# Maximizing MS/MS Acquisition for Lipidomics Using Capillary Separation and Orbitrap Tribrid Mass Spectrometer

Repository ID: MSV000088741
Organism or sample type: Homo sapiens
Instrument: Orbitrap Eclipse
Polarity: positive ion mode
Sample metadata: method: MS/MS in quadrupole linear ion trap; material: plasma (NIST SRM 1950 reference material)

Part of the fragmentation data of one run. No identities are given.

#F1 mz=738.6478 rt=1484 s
86.0291:0.06
184.0280:1.00
185.0531:0.29
185.9990:0.12

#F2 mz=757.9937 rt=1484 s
86.9840:1.00
127.8340:0.22
182.8520:0.28
185.8700:0.05
313.3070:0.03
478.4360:0.18
496.3880:0.36
502.4120:0.17
520.4340:0.03
575.5781:0.18

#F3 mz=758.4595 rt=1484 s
86.9080:0.73
87.8830:0.64
99.0100:0.39
126.1610:0.26
127.9540:0.36
183.0520:1.00
185.9040:0.41
496.4010:0.29
497.3820:0.41
576.5500:0.30

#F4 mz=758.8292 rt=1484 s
86.8920:0.05
184.0710:0.23
184.9530:1.00
186.1470:0.12

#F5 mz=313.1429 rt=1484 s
57.0640:0.37
71.0250:0.33
81.0581:0.31
90.9641:0.53
92.0380:0.31
121.0900:0.63
139.1120:0.93
148.9730:0.51
203.0901:1.00
226.0670:0.57

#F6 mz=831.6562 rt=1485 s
70.9940:0.09
86.0860:0.19
146.8300:0.20
183.9711:0.65
338.9931:0.07
441.3571:0.05
468.5270:0.05
647.5790:0.15
648.5130:1.00
771.5790:0.06

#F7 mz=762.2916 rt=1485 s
86.1131:0.07
184.0811:1.00
185.0350:0.50
186.0611:0.52
187.0341:0.13

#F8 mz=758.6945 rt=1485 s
87.0290:0.59
88.9000:1.00
94.0900:0.22
97.1020:0.07
105.1240:0.10
106.0000:0.09
107.1420:0.10
128.0940:0.25
185.8870:0.05
478.3680:0.05

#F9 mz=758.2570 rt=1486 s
87.9740:0.08
93.9930:0.04
96.0050:0.04
127.8560:0.07
183.0930:0.18
183.8050:1.00
478.3860:0.06
496.4060:0.12
502.3590:0.06
575.5760:0.06

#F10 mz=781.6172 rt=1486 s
146.9621:0.64
147.9380:0.04
184.0840:0.60
466.3180:0.04
575.5200:0.05
576.5670:0.38
597.6060:0.13
598.5470:1.00
721.4421:0.03
722.5421:0.37

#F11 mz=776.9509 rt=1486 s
125.0920:0.16
132.8690:0.05
184.0560:1.00
384.8480:0.05
400.7730:0.09
557.3490:0.08
579.7730:0.12
607.8650:0.07
706.1140:0.09
717.1900:0.07

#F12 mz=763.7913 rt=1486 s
86.0880:0.16
117.1090:0.07
184.0280:1.00
184.9210:0.15
186.1960:0.07
186.9980:0.15
482.4460:0.06
576.6260:0.14
582.5001:0.06
624.6300:0.26

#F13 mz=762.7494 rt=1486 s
184.1651:1.00
185.0760:0.52
186.0441:0.53
187.0270:0.13

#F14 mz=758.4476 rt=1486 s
88.0300:0.43
88.9070:1.00
99.1160:0.33
100.0130:0.50
125.8440:0.35
126.8360:0.29
128.0920:0.21
478.4400:0.22
496.4100:0.44
502.3980:0.20

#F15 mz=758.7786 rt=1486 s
183.8860:0.42
184.9500:1.00
186.1570:0.12

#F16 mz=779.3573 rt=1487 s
86.0531:0.20
184.0520:1.00
185.1891:0.23
463.1220:0.16
478.5081:0.11
479.2920:0.09
498.0730:0.11
502.1750:0.21
502.8210:0.07
577.3640:0.06

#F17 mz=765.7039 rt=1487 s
95.1161:0.09
96.0790:0.05
145.1520:0.05
184.0750:1.00
185.0140:0.12
185.9640:0.14
187.1821:0.09
188.0680:0.06
313.2530:0.06
624.5640:0.50

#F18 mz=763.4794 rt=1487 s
86.0321:0.08
87.0920:0.05
184.0670:1.00
185.0341:0.62
186.0860:0.90
187.0720:0.33
188.1501:0.09

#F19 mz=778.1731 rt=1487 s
86.0640:0.37
125.0190:0.16
184.0321:0.65
478.1980:0.39
479.3190:0.32
502.3111:1.00
503.4050:0.13
575.6340:0.24
649.9920:0.15
664.1930:0.12

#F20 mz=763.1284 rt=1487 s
86.0641:0.04
87.0440:0.06
88.1110:0.04
184.0461:1.00
185.0570:0.47
185.9810:0.53
187.1140:0.23
188.0570:0.06
462.8411:0.06
525.3550:0.05

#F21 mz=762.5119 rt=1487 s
184.1501:1.00
185.0730:0.51
186.0441:0.53
187.0540:0.14

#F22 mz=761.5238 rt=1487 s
185.0880:1.00
185.9610:0.78
187.0020:0.11

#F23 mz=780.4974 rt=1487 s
86.1221:0.21
95.1180:0.03
147.0121:0.56
184.1160:0.10
465.2940:0.05
575.5850:0.36
597.5800:1.00
721.6120:0.37

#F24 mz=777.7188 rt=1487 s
85.9980:0.07
87.0760:0.05
105.0510:0.05
184.0031:1.00
185.0491:0.20
368.3690:0.09
478.4970:0.04
596.6180:0.07
638.8760:0.13
724.3930:0.05

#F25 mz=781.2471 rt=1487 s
86.1021:0.21
146.8920:0.60
147.9270:0.03
184.0701:0.45
575.6090:0.05
576.5551:0.36
597.5780:0.13
598.5051:1.00
721.5270:0.04
722.5660:0.38

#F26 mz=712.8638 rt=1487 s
184.0190:1.00
264.0160:0.26
298.1710:0.38
396.8391:0.14
419.9810:0.17
456.1080:0.14
465.9030:0.32
481.0751:0.16
507.6841:0.14
676.3680:0.23

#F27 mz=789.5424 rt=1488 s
70.9880:0.03
86.0940:0.08
86.9871:0.06
184.0121:1.00
184.9691:0.40
186.0821:0.50
187.0570:0.23
188.1550:0.05
502.2770:0.04
502.6550:0.06

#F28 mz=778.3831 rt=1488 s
142.0581:0.05
184.0011:1.00
476.2450:0.05
478.0810:0.05
478.4640:0.13
479.2261:0.06
502.4510:0.27
503.4380:0.23
595.3540:0.04
737.5840:0.06

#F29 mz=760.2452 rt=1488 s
125.9100:0.08
183.8050:0.35
184.1360:0.98
185.1230:1.00
185.9090:0.73

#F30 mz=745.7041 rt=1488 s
147.0070:0.08
184.0721:1.00
185.0630:0.22
513.7870:0.03
621.4860:0.29
